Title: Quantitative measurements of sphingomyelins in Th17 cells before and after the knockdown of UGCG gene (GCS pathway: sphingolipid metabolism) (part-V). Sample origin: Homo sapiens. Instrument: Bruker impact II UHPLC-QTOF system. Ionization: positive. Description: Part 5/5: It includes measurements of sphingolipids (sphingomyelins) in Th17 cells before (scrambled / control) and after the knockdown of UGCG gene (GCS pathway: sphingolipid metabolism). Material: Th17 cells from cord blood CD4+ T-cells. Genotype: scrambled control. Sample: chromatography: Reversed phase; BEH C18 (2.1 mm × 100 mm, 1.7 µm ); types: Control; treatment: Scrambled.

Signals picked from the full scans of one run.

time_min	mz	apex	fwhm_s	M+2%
4.65	777.578	1.4e3	7	-
4.65	551.400	1.3e3	5	-
4.66	570.382	1.9e3	7	-
4.66	752.583	8.4e2	4	-
4.66	455.310	8.3e2	10	-
4.67	513.413	1.8e3	7	-
4.67	794.552	1.1e3	7	-
4.68	553.404	3.5e3	7	-
4.68	433.329	1.4e3	10	-
4.68	817.067	1.0e3	8	-
4.68	611.405	9.5e2	8	-
4.68	573.363	8.9e2	5	-
4.68	532.339	8.5e2	4	-
4.69	493.346	4.2e3	4	-
4.69	528.470	1.2e3	5	-
4.69	1159.671	1.1e3	4	49
4.69	327.251	1.1e3	4	-
4.69	961.807	7.5e2	2	-
4.70	403.375	2.6e3	6	-
4.70	270.241	9.5e2	5	-
4.71	569.378	4.8e3	8	-
4.71	493.327	2.1e3	3	-
4.71	425.246	8.5e2	4	-
4.71	371.099	2.0e3	6	30
4.71	571.380	8.3e2	9	-
4.72	552.193	5.1e3	4	35
4.72	471.284	2.0e3	12	-
4.72	529.387	9.9e2	5	-
4.73	612.160	3.6e3	5	48
4.73	722.528	1.8e3	4	-
4.73	772.540	1.2e3	10	-
4.73	519.342	7.5e2	10	-
4.74	464.428	3.1e3	4	-
4.74	797.158	1.5e3	4	-
4.74	750.527	1.5e3	8	-
4.74	447.402	1.4e3	4	-
4.74	799.157	1.3e3	4	-
4.74	682.580	1.3e3	6	-
4.75	688.428	2.2e3	6	27
4.75	798.159	1.2e3	4	-
4.75	647.509	1.1e3	4	-
4.75	517.342	8.4e2	3	-
4.76	808.428	8.1e2	5	-
4.77	672.454	1.3e3	6	-
4.77	242.923	1.0e3	36	-
4.77	522.470	7.8e2	9	-
4.78	597.445	1.2e3	5	-
4.78	592.489	1.0e3	5	-
4.79	613.419	5.1e3	6	17
4.79	273.006	1.4e3	137	-
4.81	420.402	2.7e3	5	-
4.81	462.424	1.0e3	6	-
4.81	467.382	9.9e2	5	-
4.81	483.358	9.1e2	4	-
4.81	289.037	7.7e2	30	-
4.82	745.581	2.1e3	5	-
4.82	729.015	9.2e2	8	-
4.82	442.298	7.5e2	5	-
4.82	457.269	4.6e3	5	-
4.82	461.417	1.6e3	6	-
4.83	952.686	8.5e2	3	-
4.83	536.369	7.8e2	4	-
4.84	478.443	1.5e3	5	-
4.84	706.499	1.4e3	9	-
4.84	579.376	1.1e3	5	-
4.84	551.368	7.9e2	3	-
4.85	776.574	3.6e3	8	-
4.85	307.031	2.0e3	6	-
4.85	714.443	1.6e3	9	32
4.85	581.392	1.1e3	8	-
4.85	698.469	1.1e3	4	-
4.85	491.229	7.7e2	4	-
4.85	740.621	7.5e2	6	-
4.86	381.332	1.4e3	4	-
4.86	490.229	1.4e3	4	-
4.87	550.383	1.1e3	5	-
4.87	359.349	2.5e3	4	-
4.87	397.305	1.0e3	5	-
4.87	548.447	8.2e2	3	-
4.87	662.468	7.7e2	12	-
4.88	774.560	2.3e3	8	-
4.88	244.876	1.3e3	92	-
4.88	580.510	1.1e3	6	-
4.88	703.385	1.1e3	4	-
4.88	376.376	9.1e2	4	-
4.88	571.458	8.7e2	6	-
4.89	486.304	1.0e3	7	-
4.89	662.794	7.6e2	8	-
4.89	684.487	7.6e2	9	-
4.90	256.904	8.6e2	20	-
4.91	750.560	1.3e3	6	-
4.91	740.458	1.2e3	11	-
4.91	647.784	9.2e2	8	-
4.91	635.450	8.0e2	5	-
4.91	908.659	7.9e2	4	-
4.92	722.527	1.1e3	4	-
4.92	673.525	8.3e2	12	-
4.92	485.357	8.2e2	7	-
4.93	633.108	1.1e3	7	-
4.93	608.425	8.5e2	7	-
4.93	521.405	8.6e2	3	-
4.94	399.344	1.1e3	6	-
4.95	822.617	1.6e3	4	-
4.95	618.435	1.5e3	7	-
4.95	388.251	9.0e2	65	-
4.95	483.449	8.6e2	5	-
4.96	724.487	8.0e2	11	-
4.97	631.454	9.0e2	6	-
4.98	536.485	2.7e3	6	-
4.98	1231.727	1.8e3	5	-
4.98	436.355	1.3e3	4	-
4.98	728.518	5.2e3	13	-
4.98	603.757	9.8e2	6	-
4.98	1210.799	8.5e2	5	-
4.98	896.620	8.3e2	7	-
4.99	456.270	1.8e3	5	-
4.99	777.592	8.7e2	3	-
5.00	593.393	3.4e3	5	-
5.00	427.375	2.4e3	5	-
5.00	665.491	9.1e2	5	-
5.01	465.331	2.8e3	4	-
5.01	435.367	1.5e3	4	-
5.01	449.355	1.3e3	7	-
5.01	440.295	1.2e3	5	-
5.01	310.911	1.0e3	27	-
5.01	577.419	8.4e2	6	-
5.01	649.398	7.8e2	5	-
5.02	383.328	3.2e3	9	-
5.02	397.412	2.9e3	5	-
5.02	595.408	2.3e3	6	-
5.03	664.486	1.7e3	6	-
5.03	874.606	1.4e3	7	-
5.03	609.442	9.8e2	7	-
5.03	695.484	9.6e2	11	-
5.03	419.394	7.9e2	4	-
5.04	226.950	1.5e3	173	-
5.04	690.502	1.1e3	12	-
5.04	485.335	1.1e3	5	-
5.04	589.082	1.0e3	8	-
5.04	469.361	9.9e2	4	-
5.04	638.553	7.8e2	7	-
5.04	717.401	1.8e3	4	-
5.04	680.475	1.0e3	10	-
5.04	429.370	1.0e3	4	-
5.04	306.035	1.0e3	33	-
5.04	679.444	9.6e2	3	-
5.04	713.524	9.2e2	31	-
5.05	716.224	1.2e3	5	-
5.05	717.225	9.2e2	4	-
5.06	447.265	4.4e3	5	51
5.06	593.154	9.4e2	5	-
5.06	718.224	8.5e2	3	-
5.07	307.032	2.3e3	4	-
5.07	550.292	2.2e3	5	57
5.07	636.492	2.1e3	5	-
5.07	814.594	1.6e3	4	27
5.07	307.188	1.0e3	5	-
5.07	680.519	9.1e2	4	-
5.07	521.454	8.4e2	14	-
5.07	695.151	8.1e2	10	-
5.08	594.527	2.9e3	5	-
5.08	729.522	2.5e3	14	-
5.08	852.593	1.3e3	10	-
5.08	719.565	1.1e3	6	-
5.08	587.428	1.0e3	5	-
5.09	831.082	1.4e3	7	-
5.09	387.212	1.1e3	23	-
5.09	680.809	1.1e3	7	-
5.09	574.406	9.2e2	6	-
5.10	254.905	2.5e3	124	-
5.10	425.360	2.4e3	13	-
5.10	547.469	8.6e2	13	-
5.12	830.576	1.6e3	11	-
5.12	717.548	1.1e3	7	-
5.12	414.428	9.3e2	5	-
5.12	651.124	9.0e2	9	-
5.12	517.435	7.7e2	2	-
5.13	750.560	2.2e3	4	-
5.13	804.605	1.9e3	8	-
5.13	641.450	1.1e3	6	-
5.13	281.209	9.1e2	11	-
5.13	241.885	9.0e2	77	-
5.13	499.313	7.8e2	14	-
5.14	463.315	3.6e3	12	19
5.14	809.069	1.7e3	7	-
5.14	778.589	1.1e3	8	-
5.14	479.479	7.5e2	5	-
5.15	686.178	5.3e3	5	41
5.15	716.519	1.4e3	10	-
5.15	663.451	9.9e2	43	-
5.15	565.415	9.4e2	7	-
5.15	573.483	9.2e2	12	-
5.15	479.367	2.2e3	4	-
5.15	505.384	1.8e3	5	-
5.15	439.376	1.4e3	8	-
5.15	257.246	1.2e3	4	-
5.15	426.363	9.1e2	12	-
5.15	623.476	8.4e2	4	-
5.16	522.361	1.6e3	3	-
5.16	289.020	1.2e3	70	-
5.16	651.457	9.7e2	11	-
5.16	639.449	9.4e2	5	-
5.16	528.308	7.8e2	17	-
5.17	786.555	1.7e3	8	-
5.17	366.371	9.8e2	5	-
5.17	662.508	8.8e2	11	-
5.18	652.569	1.6e3	7	-
5.18	871.175	1.0e3	4	75
5.18	803.659	9.9e2	6	-
5.18	688.520	9.4e2	17	-
5.19	307.031	2.0e3	7	-
5.19	368.217	1.5e3	136	-
5.19	383.348	1.1e3	6	-
5.19	636.782	9.3e2	9	-
5.19	421.305	8.4e2	6	-
5.20	340.355	3.2e3	4	-
5.20	385.343	7.9e2	16	-
5.20	764.542	1.4e3	9	-
5.20	659.424	1.0e3	7	-
5.20	708.551	7.6e2	4	-
5.21	626.212	4.7e3	4	38
5.21	636.449	1.0e3	8	-
5.21	685.439	9.6e2	6	-
5.21	762.560	8.6e2	6	-
5.21	414.068	8.3e2	27	-
5.22	622.108	1.1e3	9	-
5.22	362.924	8.2e2	138	-
5.23	229.892	1.6e3	123	-
5.23	536.404	8.4e2	4	-
5.24	750.560	3.8e3	5	-
5.24	765.544	7.9e2	11	-
5.25	742.529	1.7e3	8	-
5.25	754.534	4.8e3	7	-
5.25	923.642	8.0e2	11	-
5.26	776.576	4.2e3	6	-
5.26	720.516	1.3e3	7	-
5.26	621.773	8.8e2	8	-
5.26	283.173	8.6e2	28	-
5.27	780.549	4.6e3	13	-
5.27	901.630	9.6e2	9	-
5.27	593.326	8.8e2	4	-
5.28	1194.804	4.9e3	4	41
5.28	836.459	4.8e3	5	-
5.28	585.355	4.1e3	5	21
5.28	740.424	3.4e3	4	57
5.28	852.433	3.1e3	5	22
5.28	380.331	1.8e3	5	-
5.28	564.426	1.6e3	4	-
5.28	784.446	1.5e3	5	-
5.28	589.457	1.3e3	4	-
5.28	1199.760	1.2e3	4	-
5.28	612.552	8.1e2	4	-
5.28	607.097	8.1e2	8	-
5.28	565.469	7.5e2	4	-
5.29	768.474	4.2e3	3	-
5.29	710.610	1.1e3	7	-
5.31	713.496	2.9e3	5	27
5.31	768.441	2.6e3	9	-
5.31	879.617	1.3e3	9	-
5.31	708.530	9.7e2	9	-
5.31	811.468	7.8e2	11	-
5.31	697.521	4.3e3	4	-
5.31	607.433	1.1e3	9	-
5.31	833.498	9.6e2	4	-
5.31	332.137	7.8e2	19	-
5.32	576.578	8.4e2	3	-
5.32	363.074	8.0e2	82	-
5.33	862.619	1.3e3	5	-
5.33	700.567	1.1e3	5	-
5.33	657.127	8.3e2	6	-
5.34	806.565	4.7e3	5	-
5.34	773.612	1.4e3	7	-
5.34	427.389	1.0e3	5	-
5.35	521.338	3.6e3	5	57
5.35	485.300	3.0e3	5	-
5.35	804.606	2.2e3	7	-
5.35	469.327	1.2e3	7	-
5.36	307.032	1.8e3	5	-
5.36	486.276	7.7e2	4	-
5.36	592.424	7.7e2	12	-
5.36	369.348	1.6e3	13	-
5.36	880.118	1.4e3	6	-
5.36	621.427	1.3e3	12	-
5.36	537.532	1.2e3	4	-
5.36	421.284	1.2e3	5	-
5.37	766.440	5.0e3	9	-
5.37	878.448	3.2e3	9	26
5.37	562.564	2.6e3	4	-
5.37	802.591	2.0e3	8	-
5.37	428.386	1.3e3	6	-
5.38	564.248	4.9e3	4	33
5.38	794.497	4.5e3	15	-
5.38	862.474	4.4e3	10	-
5.38	810.462	1.5e3	10	-
5.38	442.401	9.6e2	11	-
5.38	676.488	8.7e2	15	-
5.38	559.373	7.6e2	5	-
5.39	738.503	3.7e3	6	-
5.39	712.488	1.3e3	6	-
5.39	836.478	1.0e3	8	-
5.39	834.427	9.4e2	10	-
5.39	413.361	7.6e2	3	-
5.40	820.505	2.8e3	11	-
5.40	888.489	2.7e3	11	-
5.40	857.603	1.5e3	8	-
5.41	904.463	2.1e3	12	24
5.41	818.471	1.7e3	9	-
5.41	879.738	1.6e3	4	-
5.41	599.547	1.3e3	8	-
5.41	509.359	7.8e2	4	-
5.42	792.457	3.8e3	12	65
5.42	915.759	1.7e3	4	-
5.42	995.688	1.5e3	4	79
5.42	759.557	1.4e3	10	-
5.42	579.417	8.5e2	26	-
5.42	302.142	7.8e2	7	-
5.42	681.483	1.6e3	5	-
5.42	859.526	1.1e3	4	-
5.42	836.093	1.1e3	10	-
5.42	661.469	9.4e2	15	-
5.42	914.504	8.8e2	10	-
5.42	714.529	8.4e2	28	-
5.42	521.417	7.8e2	4	-
5.43	407.326	2.6e3	4	-
5.43	636.455	2.5e3	4	-
5.43	795.501	2.4e3	14	-
5.43	885.543	2.1e3	4	-
5.43	907.525	1.6e3	5	-
5.43	365.318	1.2e3	6	-
5.43	846.518	9.8e2	10	-
5.43	881.508	9.1e2	3	-
5.43	705.163	7.6e2	7	-
5.44	386.229	5.4e3	92	-
5.44	261.100	2.1e3	70	-
5.44	307.032	2.0e3	7	-
5.44	579.484	1.8e3	5	-
5.44	523.469	1.8e3	4	-
5.44	684.453	9.3e2	5	-
5.44	930.476	8.3e2	9	-
5.45	857.510	1.7e3	5	-
5.45	831.496	1.6e3	4	-
5.45	710.471	1.6e3	4	-
5.45	581.393	1.5e3	6	-
5.45	690.153	1.1e3	8	-
5.45	645.470	1.0e3	5	-
5.45	708.547	7.8e2	3	-
5.46	764.519	3.3e3	8	-
5.46	809.568	3.2e3	5	23
5.46	605.452	8.3e2	8	-
5.47	778.531	2.7e3	9	-
5.47	704.828	8.6e2	9	-
5.48	813.577	1.3e3	7	-
5.48	723.535	1.4e3	5	-
5.48	821.508	1.2e3	12	-
5.48	689.819	8.3e2	8	-
5.48	352.243	8.1e2	52	-
5.49	844.487	1.1e3	11	-
5.49	819.476	9.5e2	9	-
5.49	488.355	7.8e2	70	-
5.50	494.563	4.5e3	4	-
5.50	317.113	2.4e3	97	-
5.50	790.244	1.2e3	4	-
5.50	791.245	1.0e3	3	-
5.50	623.455	9.6e2	15	-
5.50	427.376	8.9e2	11	-
5.50	635.451	8.3e2	36	-
5.50	790.585	8.0e2	22	-
5.52	736.487	8.1e2	6	-
5.52	302.285	7.8e2	51	-
5.53	538.361	1.4e3	5	-
5.53	675.143	8.4e2	11	-
5.53	579.417	1.1e3	8	-
5.53	844.598	7.7e2	10	-
5.54	736.580	1.4e3	5	-
5.54	600.465	1.2e3	104	-
5.54	730.476	1.2e3	4	-
5.54	601.444	1.1e3	4	-
5.54	631.466	1.1e3	9	-
5.54	660.470	1.0e3	6	-
5.55	252.907	3.0e3	126	-
5.55	602.519	2.2e3	9	-
5.55	756.491	1.1e3	9	-
5.55	580.488	1.1e3	5	-
5.55	791.563	1.0e3	11	-
5.55	822.582	9.8e2	8	-
5.55	258.277	8.0e2	27	-
5.56	832.581	3.1e3	5	-
5.56	523.469	2.0e3	4	-
5.56	576.263	1.5e3	4	-
5.56	844.521	1.0e3	4	-
5.56	239.887	1.0e3	110	-
5.56	487.297	7.9e2	4	-
5.57	645.344	2.1e3	4	-
5.57	493.307	1.5e3	4	62
5.57	660.474	9.3e2	8	-
5.57	665.444	7.6e2	4	-
5.58	697.494	5.3e3	5	19
5.58	823.507	4.1e3	5	17
5.58	713.468	3.7e3	4	-
5.58	845.489	3.4e3	5	18
